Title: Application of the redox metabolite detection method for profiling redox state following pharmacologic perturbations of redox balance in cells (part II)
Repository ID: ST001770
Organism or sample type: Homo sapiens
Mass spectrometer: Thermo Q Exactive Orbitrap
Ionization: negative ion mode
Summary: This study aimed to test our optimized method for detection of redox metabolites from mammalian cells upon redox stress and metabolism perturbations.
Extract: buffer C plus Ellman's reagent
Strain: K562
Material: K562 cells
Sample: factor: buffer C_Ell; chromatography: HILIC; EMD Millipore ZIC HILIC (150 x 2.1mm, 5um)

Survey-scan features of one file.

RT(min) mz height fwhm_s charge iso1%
9.55 197.007 8.3e5 13 - -
9.55 207.015 7.4e5 11 - -
9.55 391.033 3.1e5 6 - -
9.55 261.073 3.1e5 13 - -
9.55 389.014 2.7e5 6 - -
9.55 389.034 2.7e5 6 1 8
9.55 393.049 2.6e5 6 - -
9.55 487.202 2.4e5 11 - -
9.55 501.217 2.1e5 13 - -
9.55 529.086 2.0e5 11 1 16
9.55 283.265 2.0e5 9 - -
9.55 264.161 1.8e5 6 - -
9.55 571.055 1.7e5 11 1 13
9.55 309.019 1.6e5 14 - -
9.55 389.050 1.6e5 9 - -
9.58 483.106 4.8e5 8 1 7
9.58 233.155 2.1e5 16 - -
9.58 235.122 1.9e5 11 - -
9.58 397.130 1.9e5 10 - -
9.58 334.071 1.7e5 11 - -
9.58 639.156 1.7e5 6 - -
9.58 533.115 1.6e5 6 - -
9.58 324.094 1.5e5 11 - -
9.58 574.035 1.5e5 4 - -
9.58 386.113 1.2e5 21 - -
9.58 556.107 1.2e5 9 - -
9.58 536.030 1.1e5 19 - -
9.58 239.060 1.1e5 6 - -
9.58 339.201 1.1e5 6 - -
9.60 690.174 3.9e5 9 1 25
9.60 412.063 8.0e4 9 - -
9.62 134.047 9.7e5 15 - -
9.62 368.056 9.1e5 13 1 27
9.62 154.062 6.7e5 32 - -
9.62 213.017 3.3e5 11 - -
9.62 396.999 2.3e5 5 - -
9.62 375.038 1.8e5 12 1 10
9.62 305.052 1.2e5 9 - -
9.62 300.120 7.2e4 6 - -
9.62 364.991 7.0e4 17 - -
9.62 317.031 6.7e4 9 - -
9.64 341.052 8.7e5 13 1 11
9.65 717.193 6.8e5 11 - -
9.65 307.074 4.6e5 14 1 14
9.65 138.020 4.2e5 19 - -
9.65 573.148 2.4e5 10 1 8
9.65 118.051 1.5e5 9 - -
9.65 339.058 1.2e5 9 - -
9.65 328.128 1.1e5 9 - -
9.65 372.087 1.1e5 6 - -
9.65 349.042 9.6e4 11 - -
9.65 337.042 9.5e4 9 - -
9.65 433.177 9.1e4 9 - -
9.65 251.052 9.0e4 6 - -
9.65 380.074 8.5e4 6 - -
9.65 333.019 8.2e4 6 - -
9.65 335.017 8.1e4 6 - -
9.65 550.119 7.8e4 9 - -
9.65 394.053 7.8e4 6 - -
9.65 323.062 7.4e4 6 - -
9.65 527.127 6.0e4 13 - -
9.65 289.029 5.8e4 6 - -
9.67 287.102 2.8e5 10 - -
9.69 365.126 9.2e5 10 1 16
9.69 397.115 5.6e5 10 1 18
9.69 257.091 4.0e5 9 - -
9.69 900.260 3.5e5 13 - -
9.69 200.069 3.4e5 13 - -
9.69 445.091 2.3e5 8 - -
9.69 110.985 2.3e5 9 - -
9.69 220.033 2.2e5 12 - -
9.69 196.073 2.2e5 9 - -
9.69 374.087 1.4e5 13 - -
9.69 183.056 1.3e5 9 - -
9.69 294.051 1.2e5 11 - -
9.69 223.029 1.1e5 6 - -
9.69 243.075 8.7e4 13 - -
9.69 226.018 8.6e4 6 - -
9.69 338.097 8.5e4 9 - -
9.69 470.168 7.5e4 6 - -
9.69 236.031 6.9e4 6 - -
9.69 316.992 6.8e4 6 - -
9.69 360.096 6.6e4 6 - -
9.69 396.083 6.2e4 6 - -
9.71 226.049 4.6e5 13 1 2
9.72 146.041 8.9e5 13 - -
9.72 156.030 7.7e5 6 - -
9.72 218.036 7.3e5 13 - -
9.72 688.214 6.4e5 10 1 33
9.72 505.144 6.3e5 10 1 25
9.72 167.035 5.8e5 13 - -
9.72 147.043 5.2e5 13 - -
9.72 146.038 4.8e5 11 - -
9.72 871.282 4.3e5 9 - -
9.72 255.233 4.1e5 81 - -
9.72 514.138 3.5e5 17 1 26
9.72 228.064 3.4e5 10 - -
9.72 98.974 3.2e5 13 - -
9.72 306.051 2.9e5 8 - -
9.72 731.261 2.5e5 9 - -
